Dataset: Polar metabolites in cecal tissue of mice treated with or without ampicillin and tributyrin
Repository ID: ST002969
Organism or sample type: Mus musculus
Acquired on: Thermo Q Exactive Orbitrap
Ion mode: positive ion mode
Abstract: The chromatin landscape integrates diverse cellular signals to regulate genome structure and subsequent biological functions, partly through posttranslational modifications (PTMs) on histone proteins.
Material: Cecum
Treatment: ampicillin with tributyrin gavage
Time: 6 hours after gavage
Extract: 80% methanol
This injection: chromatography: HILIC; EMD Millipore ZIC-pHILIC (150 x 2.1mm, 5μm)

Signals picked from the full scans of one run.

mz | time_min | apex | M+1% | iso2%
264.928 | 19.17 | 4.4e5 | - | -
318.900 | 19.17 | 3.2e5 | - | -
302.905 | 19.17 | 2.4e5 | - | -
274.910 | 19.17 | 2.4e5 | - | -
332.916 | 19.17 | 1.3e5 | - | -
231.069 | 19.17 | 1.1e5 | - | -
380.900 | 19.17 | 1.0e5 | - | -
280.923 | 19.17 | 1.0e5 | - | -
259.064 | 19.17 | 9.7e4 | - | -
486.865 | 19.18 | 8.2e4 | 7 | -
90.055 | 19.21 | 8.1e5 | - | -
59.061 | 19.21 | 6.1e5 | - | -
74.096 | 19.21 | 6.0e5 | - | -
130.050 | 19.21 | 4.7e5 | - | -
156.077 | 19.21 | 4.7e5 | - | -
104.107 | 19.21 | 4.3e5 | - | -
148.060 | 19.21 | 4.0e5 | - | -
144.982 | 19.21 | 3.9e5 | - | -
169.095 | 19.21 | 3.5e5 | - | -
161.128 | 19.21 | 2.6e5 | - | -
133.097 | 19.21 | 2.3e5 | - | -
129.102 | 19.21 | 2.0e5 | - | -
84.044 | 19.21 | 1.7e5 | - | -
106.086 | 19.21 | 1.6e5 | - | -
101.107 | 19.21 | 1.5e5 | - | -
236.073 | 19.21 | 8.5e4 | - | -
137.103 | 19.21 | 8.2e4 | - | -
58.065 | 19.21 | 7.4e4 | - | -
446.846 | 19.21 | 8.3e4 | 5 | -
570.847 | 19.21 | 7.0e4 | - | -
155.127 | 19.24 | 5.0e5 | - | -
191.103 | 19.24 | 3.7e5 | 10 | -
189.135 | 19.24 | 2.3e5 | - | -
148.110 | 19.24 | 1.1e5 | - | -
70.065 | 19.27 | 1.2e5 | - | -
142.948 | 19.30 | 1.1e5 | - | -
235.080 | 19.30 | 8.7e4 | - | -
140.082 | 19.33 | 1.1e5 | - | -
100.076 | 19.43 | 5.8e5 | - | -
95.060 | 19.43 | 1.1e5 | - | -
72.979 | 19.46 | 2.3e5 | - | -
128.070 | 19.46 | 2.2e5 | 11 | -
60.056 | 19.53 | 1.6e5 | - | -
70.065 | 19.56 | 3.3e5 | - | -
59.048 | 19.56 | 7.0e4 | - | -
219.109 | 19.59 | 5.4e5 | 7 | -
349.230 | 19.59 | 3.4e5 | 17 | -
158.092 | 19.59 | 2.0e5 | - | -
62.060 | 19.59 | 1.3e5 | - | -
146.165 | 19.59 | 1.1e5 | - | -
58.065 | 19.59 | 6.9e4 | - | -
386.207 | 19.62 | 4.9e5 | 14 | -
197.101 | 19.62 | 4.6e5 | 7 | -
219.083 | 19.62 | 3.0e5 | - | -
139.098 | 19.62 | 2.5e5 | - | -
184.124 | 19.62 | 1.8e5 | - | -
130.097 | 19.62 | 1.8e5 | - | -
112.087 | 19.62 | 1.6e5 | - | -
218.186 | 19.62 | 7.9e4 | - | -
214.091 | 19.66 | 2.1e5 | - | -
100.076 | 19.72 | 5.5e5 | - | -
194.085 | 19.72 | 4.1e5 | - | -
252.163 | 19.72 | 2.3e5 | - | -
213.075 | 19.72 | 1.6e5 | - | -
308.091 | 19.72 | 1.2e5 | - | -
126.055 | 19.72 | 8.4e4 | - | -
132.102 | 19.75 | 2.8e5 | - | -
72.979 | 19.75 | 2.1e5 | - | -
247.140 | 19.75 | 7.3e4 | - | -
325.161 | 19.75 | 7.1e4 | - | -
58.065 | 19.79 | 6.9e4 | - | -
72.979 | 19.82 | 1.6e5 | - | -
213.098 | 19.88 | 3.1e5 | - | -
100.076 | 20.01 | 6.6e5 | - | -
119.089 | 20.01 | 2.3e5 | - | -
128.070 | 20.01 | 2.1e5 | - | -
180.904 | 20.01 | 1.3e5 | - | -
72.979 | 20.11 | 7.8e4 | - | -
72.081 | 20.18 | 3.4e5 | - | -
74.060 | 20.18 | 2.8e5 | - | -
184.920 | 20.18 | 8.8e4 | - | -
142.948 | 20.21 | 2.8e5 | - | -
105.074 | 20.21 | 1.9e5 | - | -
164.930 | 20.21 | 1.8e5 | - | -
132.077 | 20.44 | 7.0e5 | - | -
250.051 | 20.47 | 8.0e5 | 7 | 8
100.076 | 20.47 | 6.9e5 | - | -
89.107 | 20.47 | 2.1e5 | - | -
72.979 | 20.47 | 9.1e4 | - | -
58.065 | 20.47 | 6.9e4 | - | -
190.107 | 20.71 | 3.7e5 | - | -
106.086 | 20.71 | 2.6e5 | - | -
132.102 | 20.71 | 2.4e5 | - | -
150.112 | 20.71 | 1.5e5 | - | -
158.922 | 20.71 | 1.0e5 | - | -
72.979 | 20.90 | 7.8e4 | - | -
58.065 | 21.00 | 7.6e4 | - | -
100.076 | 21.27 | 6.6e5 | - | -
72.979 | 21.27 | 8.5e4 | - | -
100.039 | 21.60 | 9.8e4 | - | -
